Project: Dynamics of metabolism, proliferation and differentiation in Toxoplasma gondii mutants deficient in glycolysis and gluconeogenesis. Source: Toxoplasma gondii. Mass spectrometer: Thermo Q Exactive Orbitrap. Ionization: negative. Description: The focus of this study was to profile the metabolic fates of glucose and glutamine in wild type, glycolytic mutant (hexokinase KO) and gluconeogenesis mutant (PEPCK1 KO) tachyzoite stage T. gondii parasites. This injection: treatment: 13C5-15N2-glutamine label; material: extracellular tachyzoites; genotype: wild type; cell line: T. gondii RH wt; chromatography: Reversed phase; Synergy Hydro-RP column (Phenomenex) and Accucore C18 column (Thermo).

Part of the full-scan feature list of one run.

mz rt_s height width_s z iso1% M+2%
130.983 1105 4.4e4 11 - - -
127.872 1105 4.1e4 13 - - -
362.876 1105 1.3e5 39 - - -
232.931 1105 6.6e4 36 - - -
164.894 1105 5.8e4 10 - - -
159.978 1105 3.8e4 9 - - -
149.936 1105 3.4e4 9 - - -
135.912 1105 3.3e4 9 - - -
221.903 1105 5.2e4 35 - - -
464.288 1105 3.5e4 12 - - -
169.873 1105 9.2e4 10 - - -
124.893 1105 7.4e4 17 - - -
179.902 1105 7.4e4 10 - - -
262.912 1105 4.3e4 13 - - -
189.931 1106 3.4e5 13 - - -
182.899 1106 5.4e4 12 - - -
160.975 1106 5.0e4 10 - - -
145.941 1106 2.6e5 12 - - -
171.870 1106 6.5e4 10 - - -
433.162 1106 4.8e4 42 - - -
159.844 1106 1.6e5 11 - - -
162.841 1106 1.1e5 14 - - -
260.916 1106 8.3e4 16 - - -
148.918 1106 7.9e4 16 - - -
125.883 1106 6.4e4 9 - - -
518.179 1106 4.7e4 14 - - -
513.267 1106 4.2e4 12 - - -
378.919 1107 4.4e4 14 - - -
166.835 1107 4.1e4 9 - - -
340.860 1107 4.1e4 10 - - -
161.841 1108 1.8e5 11 - - -
463.285 1108 1.1e5 16 - - -
550.160 1108 5.3e4 23 - - -
127.880 1108 4.0e4 10 - - -
165.836 1108 3.3e4 14 - - -
194.924 1108 1.9e5 15 - - -
146.922 1108 1.6e5 18 - - -
218.811 1108 5.1e4 9 - - -
164.838 1108 1.0e5 14 - - -
154.973 1108 4.4e4 17 - - -
288.937 1108 3.8e4 10 - - -
342.855 1108 3.4e4 12 - - -
480.310 1108 8.7e4 17 - - -
521.215 1108 3.6e4 33 - - -
281.955 1108 3.3e4 13 - - -
204.956 1109 3.5e4 26 - - -
314.854 1109 3.4e4 9 - - -
322.887 1109 1.7e5 12 - - -
310.931 1109 8.4e4 16 - - -
319.890 1109 6.9e4 10 - - -
148.938 1109 6.3e4 13 - - -
458.862 1109 3.8e4 10 - - -
312.858 1109 5.9e4 11 - - -
548.163 1110 7.7e4 21 - - -
136.893 1110 3.5e4 16 - - -
771.595 1110 3.3e4 5 - - -
469.139 1110 7.8e4 16 - - -
390.874 1110 6.9e4 12 - - -
220.807 1110 4.8e4 10 - - -
578.278 1110 4.1e4 13 - - -
213.967 1110 3.7e4 11 - - -
539.267 1110 1.5e5 14 - - -
173.831 1110 5.2e4 4 - - -
218.806 1110 3.8e4 10 - - -
461.289 1110 1.3e5 17 - - -
372.902 1110 8.4e4 11 - - -
216.810 1110 4.0e4 13 - - -
163.896 1110 3.9e4 18 - - -
341.115 1111 8.8e4 41 1 24 -
333.895 1111 3.9e4 9 - - -
180.861 1111 3.9e4 9 - - -
304.914 1111 3.2e5 12 1 7 -
191.842 1111 9.0e4 13 - - -
324.882 1111 7.8e4 12 - - -
176.951 1111 4.2e4 18 - - -
242.943 1111 2.7e5 16 - - -
166.923 1111 1.7e5 18 - - -
169.833 1111 1.7e5 18 - - -
193.839 1111 1.0e5 13 - - -
171.830 1112 7.0e4 18 - - -
232.915 1112 6.0e4 16 - - -
479.168 1112 4.9e4 35 - - -
156.895 1112 4.6e4 21 - - -
528.295 1112 4.0e4 18 - - -
173.885 1112 3.8e4 13 - - -
154.898 1112 5.6e4 23 - - -
440.889 1112 5.0e4 11 - - -
175.882 1112 5.7e4 7 - - -
134.874 1112 5.5e4 9 - - -
154.932 1112 4.8e4 22 - - -
361.890 1112 3.3e4 2 - - -
175.959 1112 2.0e5 18 - - -
178.948 1112 1.4e5 16 - - -
176.825 1113 8.1e4 13 - - -
171.834 1113 4.4e4 10 - - -
229.937 1113 3.8e4 18 - - -
300.902 1113 3.6e4 17 - - -
434.872 1113 3.4e4 8 - - -
178.864 1113 3.2e4 12 - - -
176.959 1113 7.0e4 17 - - -
136.871 1113 5.8e4 10 - - -
173.925 1113 5.1e4 23 - - -
167.836 1113 1.5e5 19 - - -
195.836 1113 4.8e4 10 - - -
294.885 1113 7.0e4 12 - - -
307.123 1113 3.3e4 14 - - -
136.931 1114 6.3e4 18 - - -
118.965 1114 6.1e4 10 - - -
540.269 1114 5.1e4 12 - - -
198.922 1114 3.6e4 16 - - -
269.967 1114 3.6e4 12 - - -
317.830 1114 5.9e4 17 - - -
245.983 1115 5.0e4 18 - - -
152.978 1116 1.5e5 38 - - -
280.940 1116 6.2e4 22 - - -
306.938 1116 1.9e5 28 - - -
150.982 1116 1.3e5 8 - - -
345.949 1116 3.6e4 13 - - -
179.980 1118 7.3e4 39 - - -
295.966 1118 1.3e5 22 - - -
180.981 1118 3.4e4 33 - - -
128.877 1119 8.6e4 32 - - -
338.859 1119 4.3e4 24 - - -
304.862 1119 3.6e4 19 - - -
230.956 1120 2.3e5 45 - - -
217.988 1120 9.2e4 26 - - -
308.935 1120 4.5e4 11 - - -
278.829 1120 3.9e4 24 - - -
198.940 1120 3.4e4 18 - - -
138.859 1121 7.6e4 30 - - -
126.904 1121 2.7e5 23 - - -
150.982 1121 1.6e5 6 - - -
167.888 1122 7.7e4 18 - - -
310.858 1122 6.5e4 36 - - -
388.874 1122 3.7e4 18 - - -
267.971 1122 6.8e4 20 - - -
257.954 1122 4.9e4 26 - - -
165.891 1122 1.2e5 19 - - -
134.987 1122 5.7e4 31 - - -
187.842 1123 4.9e4 18 - - -
185.949 1123 3.6e4 9 - - -
185.845 1124 2.8e5 22 - - -
172.867 1124 1.1e5 30 - - -
126.880 1125 1.3e5 31 - - -
210.949 1125 1.1e5 37 - - -
258.952 1125 4.6e4 36 - - -
143.864 1125 3.4e4 26 - - -
320.886 1126 1.7e5 30 - - -
141.867 1126 5.8e4 28 - - -
182.954 1126 4.9e4 34 - - -
196.943 1127 5.2e4 45 - - -
189.857 1128 5.9e4 23 - - -
488.151 1129 5.4e4 25 1 34 94
170.870 1129 1.7e5 30 - - -
150.982 1129 1.6e5 14 - - -
136.909 1129 1.2e5 55 - - -
278.903 1130 4.0e4 25 - - -
174.828 1132 3.8e4 8 - - -
244.851 1132 5.6e4 31 - - -
246.848 1136 5.0e4 41 - - -
220.814 1138 4.3e4 29 - - -
232.764 1138 5.6e4 26 - - -
218.817 1138 4.9e4 14 - - -
150.982 1140 1.2e5 2 - - -
230.766 1140 3.3e4 29 - - -
234.761 1142 3.8e4 30 - - -
215.009 1142 7.3e4 6 - - -
146.960 1143 1.7e5 6 - - -
126.904 1144 2.0e5 4 - - -
150.982 1144 1.3e5 7 - - -
152.978 1144 9.8e4 12 - - -
150.982 1149 1.0e5 2 - - -
126.904 1150 2.1e5 6 - - -
146.960 1150 1.4e5 3 - - -
150.982 1151 1.0e5 1 - - -
146.960 1152 1.3e5 2 - - -
121.028 1153 1.6e5 33 - - -
150.982 1153 1.1e5 2 - - -
126.904 1155 1.9e5 6 - - -
152.978 1156 8.1e4 3 - - -
146.960 1156 1.3e5 8 - - -
129.018 1159 9.5e4 70 - - -
150.982 1159 9.0e4 3 - - -
152.977 1161 7.3e4 6 - - -
150.982 1161 1.0e5 9 - - -
126.904 1162 1.8e5 2 - - -
126.904 1163 1.7e5 3 - - -
116.927 1166 1.2e5 20 - - -
129.055 1167 1.3e5 32 - - -
126.904 1167 1.8e5 2 - - -
146.960 1167 1.2e5 6 - - -
126.904 1170 1.8e5 8 - - -
152.978 1171 7.1e4 13 - - -
146.960 1174 1.1e5 5 - - -
122.024 1175 1.2e5 81 - - -
152.977 1176 6.5e4 1 - - -
146.960 1177 1.1e5 3 - - -
152.977 1178 6.1e4 2 - - -
126.904 1180 1.6e5 11 - - -
146.960 1181 9.1e4 3 - - -
